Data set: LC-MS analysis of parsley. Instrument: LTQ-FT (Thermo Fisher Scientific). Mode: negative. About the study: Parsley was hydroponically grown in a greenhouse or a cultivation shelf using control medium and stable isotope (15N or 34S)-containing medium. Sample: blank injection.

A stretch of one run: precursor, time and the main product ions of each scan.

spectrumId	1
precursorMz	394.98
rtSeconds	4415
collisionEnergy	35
1) 331.09,100

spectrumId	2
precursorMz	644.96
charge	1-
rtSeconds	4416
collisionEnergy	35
1) 581.17,100
2) 599.02,2
3) 626.93,2

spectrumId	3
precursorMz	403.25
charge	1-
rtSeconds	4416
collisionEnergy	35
1) 138.99,3
2) 201.08,2
3) 219.03,4
4) 259.00,4
5) 289.84,5
6) 323.49,2
7) 331.05,5
8) 335.00,5
9) 339.27,84
10) 343.40,3
11) 357.16,100
12) 358.94,12
13) 367.37,6
14) 369.32,2
15) 375.14,5
16) 385.14,23
17) 385.95,8
18) 387.53,7

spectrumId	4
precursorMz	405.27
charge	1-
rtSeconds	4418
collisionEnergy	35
1) 341.39,33
2) 359.22,100
3) 359.92,5
4) 387.33,13

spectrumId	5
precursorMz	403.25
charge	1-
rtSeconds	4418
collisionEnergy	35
1) 263.26,3
2) 285.13,8
3) 289.39,2
4) 318.88,3
5) 334.77,3
6) 339.27,68
7) 345.21,3
8) 357.18,100
9) 359.99,3
10) 365.20,2
11) 366.07,3
12) 367.34,3
13) 369.56,4
14) 374.82,5
15) 376.31,5
16) 380.33,3
17) 385.22,27
18) 395.47,3

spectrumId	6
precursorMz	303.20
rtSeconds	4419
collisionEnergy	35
1) 285.20,100

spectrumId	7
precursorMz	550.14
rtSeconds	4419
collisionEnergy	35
1) 201.80,13
2) 219.84,63
3) 280.00,4
4) 420.38,2
5) 426.46,5
6) 438.36,2
7) 454.22,100
8) 463.22,3
9) 476.38,2
10) 482.26,4
11) 493.86,4
12) 503.44,4
13) 504.64,2
14) 512.21,9
15) 514.28,40
16) 532.21,7
17) 533.05,3
18) 550.28,4

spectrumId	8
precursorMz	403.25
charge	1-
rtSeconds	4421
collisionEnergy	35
1) 289.11,4
2) 290.03,5
3) 293.42,6
4) 311.15,5
5) 334.94,4
6) 339.29,100
7) 341.30,10
8) 357.33,92
9) 359.00,14
10) 360.23,4
11) 365.39,5
12) 367.33,8
13) 369.27,4
14) 372.34,8
15) 384.71,41
16) 385.46,32
17) 387.50,14
18) 397.29,6

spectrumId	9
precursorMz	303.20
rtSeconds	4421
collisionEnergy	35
1) 285.31,100

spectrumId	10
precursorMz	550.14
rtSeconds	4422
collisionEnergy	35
1) 201.89,6
2) 219.93,55
3) 221.77,2
4) 279.96,4
5) 331.38,3
6) 454.33,100
7) 505.16,3
8) 506.43,6
9) 512.67,3
10) 514.19,43
11) 522.60,4
12) 532.24,8
13) 535.04,4

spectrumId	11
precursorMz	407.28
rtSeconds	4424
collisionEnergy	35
1) 293.06,5
2) 310.93,17
3) 311.84,3
4) 325.12,2
5) 329.19,4
6) 343.38,23
7) 361.23,40
8) 362.97,2
9) 389.37,100

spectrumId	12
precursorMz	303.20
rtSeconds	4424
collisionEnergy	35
1) 285.23,100
2) 287.40,3

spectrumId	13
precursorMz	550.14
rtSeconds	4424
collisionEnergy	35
1) 201.84,13
2) 219.84,77
3) 220.60,3
4) 306.94,4
5) 412.40,2
6) 454.23,100
7) 487.27,3
8) 500.01,3
9) 504.20,4
10) 505.90,4
11) 514.14,50
12) 515.08,3
13) 523.23,5
14) 530.53,4
15) 531.52,3
16) 532.44,8

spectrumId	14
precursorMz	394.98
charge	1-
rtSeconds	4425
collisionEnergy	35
1) 311.24,3
2) 322.74,2
3) 331.09,15
4) 332.06,100
5) 367.98,3
6) 377.43,3
7) 388.91,2

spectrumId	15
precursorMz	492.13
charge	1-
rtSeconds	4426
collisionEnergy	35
1) 445.46,12
2) 446.34,3
3) 447.46,2
4) 454.25,59
5) 455.26,41
6) 456.25,100
7) 473.79,2

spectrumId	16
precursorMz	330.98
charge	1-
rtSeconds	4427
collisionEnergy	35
1) 268.13,18
2) 269.12,8
3) 275.26,2
4) 286.16,9
5) 313.32,100
6) 314.30,25
7) 315.14,6

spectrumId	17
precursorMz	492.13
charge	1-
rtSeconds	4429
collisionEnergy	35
1) 445.31,7
2) 446.38,6
3) 454.22,45
4) 455.19,25
5) 456.23,100

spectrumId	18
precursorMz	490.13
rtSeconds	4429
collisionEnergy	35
1) 454.22,100

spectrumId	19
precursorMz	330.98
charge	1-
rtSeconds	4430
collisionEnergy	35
1) 268.13,16
2) 269.00,6
3) 275.25,4
4) 286.12,4
5) 295.45,2
6) 313.31,100
7) 314.40,30
8) 315.41,5

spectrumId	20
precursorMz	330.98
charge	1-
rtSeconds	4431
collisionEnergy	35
1) 118.83,3
2) 181.02,42
3) 234.95,13
4) 267.75,4
5) 269.22,9
6) 284.76,7
7) 285.36,11
8) 287.65,3
9) 289.04,4
10) 302.04,3
11) 311.22,5
12) 312.27,6
13) 313.28,100
14) 331.14,10

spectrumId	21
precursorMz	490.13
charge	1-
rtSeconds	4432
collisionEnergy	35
1) 452.40,4
2) 454.25,100

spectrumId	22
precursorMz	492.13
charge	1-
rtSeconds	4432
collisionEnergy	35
1) 445.53,8
2) 454.21,46
3) 455.30,32
4) 456.27,100

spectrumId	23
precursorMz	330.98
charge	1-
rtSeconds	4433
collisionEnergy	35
1) 119.02,4
2) 181.03,23
3) 235.01,4
4) 269.08,4
5) 272.19,2
6) 312.31,5
7) 313.30,100
8) 331.15,7

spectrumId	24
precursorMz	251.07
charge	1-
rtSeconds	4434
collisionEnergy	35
1) 145.07,5
2) 148.95,5
3) 149.88,21
4) 174.20,18
5) 178.02,4
6) 183.02,3
7) 184.07,3
8) 195.09,4
9) 207.22,44
10) 208.04,73
11) 209.07,43
12) 217.06,10
13) 219.91,5
14) 222.32,7
15) 223.04,15
16) 224.11,88
17) 233.32,8
18) 251.06,100

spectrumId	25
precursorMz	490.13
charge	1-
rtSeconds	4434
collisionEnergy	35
1) 453.68,7
2) 454.33,100

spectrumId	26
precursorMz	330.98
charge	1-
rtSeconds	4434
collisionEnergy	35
1) 251.59,3
2) 268.38,18
3) 269.25,3
4) 285.46,2
5) 286.23,3
6) 287.57,5
7) 289.52,3
8) 313.29,100
9) 314.24,24
10) 315.27,2

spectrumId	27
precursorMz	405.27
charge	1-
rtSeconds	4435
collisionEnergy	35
1) 310.92,12
2) 312.07,6
3) 329.45,5
4) 343.29,29
5) 361.17,30
6) 363.68,3
7) 389.33,100

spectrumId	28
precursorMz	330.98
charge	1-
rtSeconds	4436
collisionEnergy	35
1) 118.88,6
2) 168.92,2
3) 181.04,30
4) 216.38,4
5) 234.89,6
6) 269.41,3
7) 284.60,4
8) 285.27,3
9) 287.06,3
10) 291.13,4
11) 295.11,2
12) 312.44,17
13) 313.30,100
14) 314.20,3
15) 331.07,9

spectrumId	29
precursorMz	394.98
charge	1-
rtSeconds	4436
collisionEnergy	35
1) 331.05,100

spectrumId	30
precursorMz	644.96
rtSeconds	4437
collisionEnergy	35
1) 581.03,100

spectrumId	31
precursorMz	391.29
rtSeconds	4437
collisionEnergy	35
1) 221.47,2
2) 327.38,13
3) 328.78,3
4) 329.54,2
5) 337.03,6
6) 345.31,100
7) 355.14,2
8) 361.81,3
9) 373.23,16
10) 377.32,6

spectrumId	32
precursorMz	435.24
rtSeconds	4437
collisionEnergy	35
1) 194.87,19
2) 245.29,23
3) 279.27,24
4) 305.87,31
5) 321.25,64
6) 325.28,50
7) 335.48,47
8) 353.32,53
9) 355.71,37
10) 369.61,32
11) 371.38,28
12) 372.32,20
13) 389.09,92
14) 392.54,33
15) 397.87,36
16) 400.18,55
17) 416.99,100
18) 417.61,91

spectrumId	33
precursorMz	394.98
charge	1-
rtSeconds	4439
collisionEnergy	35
1) 331.01,100

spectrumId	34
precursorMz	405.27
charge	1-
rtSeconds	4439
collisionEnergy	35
1) 341.38,23
2) 359.25,100
3) 387.46,11
4) 389.39,2

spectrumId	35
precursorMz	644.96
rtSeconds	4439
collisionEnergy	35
1) 581.16,100
2) 608.32,2

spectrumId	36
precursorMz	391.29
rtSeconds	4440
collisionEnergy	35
1) 136.78,3
2) 183.14,2
3) 266.11,6
4) 322.74,3
5) 324.90,3
6) 327.42,24
7) 337.33,6
8) 345.26,100
9) 348.42,3
10) 354.31,3
11) 367.91,3
12) 371.49,3
13) 373.24,29
14) 377.49,2
15) 378.44,3

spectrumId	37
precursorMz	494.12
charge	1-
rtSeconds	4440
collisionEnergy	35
1) 422.23,2
2) 432.50,2
3) 447.71,11
4) 448.50,2
5) 449.28,3
6) 455.33,32
7) 456.30,100
8) 457.23,55
9) 458.27,78
10) 471.31,3
11) 475.31,3
12) 476.24,11
13) 479.21,3
14) 485.20,4

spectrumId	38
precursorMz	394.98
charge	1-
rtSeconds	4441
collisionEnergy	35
1) 331.02,100

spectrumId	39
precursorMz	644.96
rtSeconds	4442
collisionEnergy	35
1) 581.04,100
2) 635.08,3

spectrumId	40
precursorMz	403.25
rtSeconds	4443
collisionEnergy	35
1) 204.04,2
2) 259.34,2
3) 289.26,4
4) 303.40,2
5) 310.93,6
6) 325.28,2
7) 334.88,3
8) 339.32,54
9) 341.04,2
10) 357.22,100
11) 365.44,4
12) 369.23,6
13) 375.36,3
14) 385.17,28
15) 387.48,6
16) 397.15,6
17) 399.24,11
18) 403.34,6

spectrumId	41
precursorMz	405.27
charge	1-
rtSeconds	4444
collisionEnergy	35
1) 307.55,3
2) 341.28,23
3) 359.27,100
4) 387.25,18

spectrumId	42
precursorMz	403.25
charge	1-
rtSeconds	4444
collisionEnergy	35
1) 134.98,3
2) 149.09,2
3) 241.24,3
4) 318.72,2
5) 321.16,3
6) 339.37,97
7) 341.31,3
8) 357.11,100
9) 357.94,7
10) 359.06,6
11) 360.07,3
12) 365.23,3
13) 374.05,3
14) 375.55,2
15) 385.11,41
16) 387.45,32
17) 395.68,3
18) 397.54,5

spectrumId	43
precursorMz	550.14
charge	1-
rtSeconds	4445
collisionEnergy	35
1) 202.00,11
2) 219.90,98
3) 259.69,2
4) 320.95,2
5) 454.29,100
6) 460.00,3
7) 476.32,2
8) 478.44,7
9) 487.99,2
10) 504.28,2
11) 512.34,6
12) 514.21,28
13) 525.43,3
14) 532.16,4
15) 533.11,4

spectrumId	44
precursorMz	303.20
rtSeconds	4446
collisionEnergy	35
1) 285.22,100
2) 287.25,2

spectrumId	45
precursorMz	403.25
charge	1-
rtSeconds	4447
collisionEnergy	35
1) 205.18,2
2) 285.11,3
3) 289.23,5
4) 305.10,4
5) 309.34,6
6) 334.95,3
7) 339.37,79
8) 357.26,100
9) 359.10,15
10) 360.49,2
11) 374.70,4
12) 376.05,3
13) 385.28,34
14) 387.48,7
15) 394.89,10
16) 397.41,3

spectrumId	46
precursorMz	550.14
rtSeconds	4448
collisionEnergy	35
1) 201.80,10
2) 219.81,56
3) 443.96,3
4) 454.28,100
5) 474.26,3
6) 499.66,4
7) 503.13,5
8) 504.09,3
9) 505.25,2
10) 514.29,37
11) 532.98,4
12) 541.32,2

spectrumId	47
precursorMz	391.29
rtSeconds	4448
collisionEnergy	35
1) 311.35,3
2) 324.29,2
3) 327.45,18
4) 344.63,11
5) 345.31,100
6) 346.75,3
7) 347.44,3
8) 349.40,3
9) 355.96,6
10) 373.34,22
11) 374.29,6

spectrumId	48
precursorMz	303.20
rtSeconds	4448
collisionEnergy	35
1) 285.31,100
2) 287.20,4

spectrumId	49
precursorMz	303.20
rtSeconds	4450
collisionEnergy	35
1) 285.25,100

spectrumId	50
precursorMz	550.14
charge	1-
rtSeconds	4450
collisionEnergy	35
1) 201.88,23
2) 219.87,90
3) 363.19,3
4) 454.22,100
5) 460.46,4
6) 476.18,3
7) 503.85,11
8) 506.34,4
9) 514.26,29
10) 532.42,4

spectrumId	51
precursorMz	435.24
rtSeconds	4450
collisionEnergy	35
1) 198.03,23
2) 305.10,17
3) 321.31,39
4) 323.41,19
5) 325.03,19
6) 340.34,29
7) 352.82,18
8) 353.68,29
9) 355.14,44
10) 357.17,23
11) 371.27,20
12) 373.22,26
13) 375.20,20
14) 389.23,100
15) 390.57,78
16) 400.17,40
17) 407.26,43
18) 417.44,95

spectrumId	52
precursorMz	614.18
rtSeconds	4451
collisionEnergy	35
1) 398.40,19
2) 412.73,65
3) 427.44,24
4) 453.73,18
5) 466.61,11
6) 477.94,22
7) 500.62,74
8) 542.97,16
9) 546.29,21
10) 549.72,45
11) 568.42,29
12) 569.66,89
13) 578.23,19
14) 578.86,88
15) 593.97,34
16) 595.47,75
17) 596.21,100
18) 599.01,19

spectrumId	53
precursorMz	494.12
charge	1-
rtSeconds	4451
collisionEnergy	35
1) 287.25,3
2) 333.59,2
3) 447.42,10
4) 448.38,5
5) 455.29,46
6) 456.25,100
7) 457.30,100
8) 458.32,93
9) 475.14,5
10) 476.14,8
11) 479.40,3

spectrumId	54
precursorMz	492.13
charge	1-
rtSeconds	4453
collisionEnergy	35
1) 445.46,10
2) 446.33,4
3) 454.24,49
4) 455.37,42
5) 456.27,100

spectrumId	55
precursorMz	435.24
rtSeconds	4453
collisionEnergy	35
1) 226.97,14
2) 267.33,17
3) 287.11,14
4) 322.39,21
5) 353.27,47
6) 354.99,33
7) 371.55,22
8) 372.86,64
9) 377.13,38
10) 389.01,66
11) 391.06,27
12) 399.40,71
13) 400.30,18
14) 416.77,49
15) 417.65,100
16) 418.39,48
17) 419.15,24
18) 420.37,17

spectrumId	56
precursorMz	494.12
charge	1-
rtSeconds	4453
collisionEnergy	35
1) 204.07,3
2) 209.44,2
3) 447.76,10
4) 455.24,16
5) 456.25,100
6) 457.28,39
7) 458.36,63
8) 475.87,14
9) 479.52,2

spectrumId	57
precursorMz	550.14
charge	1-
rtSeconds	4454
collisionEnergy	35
1) 203.87,6
2) 219.78,7
3) 221.92,65
4) 385.80,3
5) 405.26,3
6) 456.33,100
7) 477.55,3
8) 483.92,14
9) 493.46,5
10) 506.31,7
11) 507.26,12
12) 508.27,7
13) 514.41,25
14) 516.31,24
15) 526.85,3
16) 534.62,5
17) 537.13,4

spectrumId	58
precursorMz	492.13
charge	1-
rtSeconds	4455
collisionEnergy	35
1) 445.40,10
2) 446.12,2
3) 454.22,40
4) 455.40,51
5) 456.36,100

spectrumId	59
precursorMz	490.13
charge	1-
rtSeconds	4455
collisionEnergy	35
1) 443.37,2
2) 452.26,3
3) 454.24,100

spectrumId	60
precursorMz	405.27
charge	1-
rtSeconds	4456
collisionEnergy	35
1) 293.07,4
2) 310.96,24
3) 325.65,5
4) 329.28,4
5) 343.37,35
6) 361.31,33
7) 362.14,2
8) 371.30,5
9) 372.10,3
10) 389.37,100
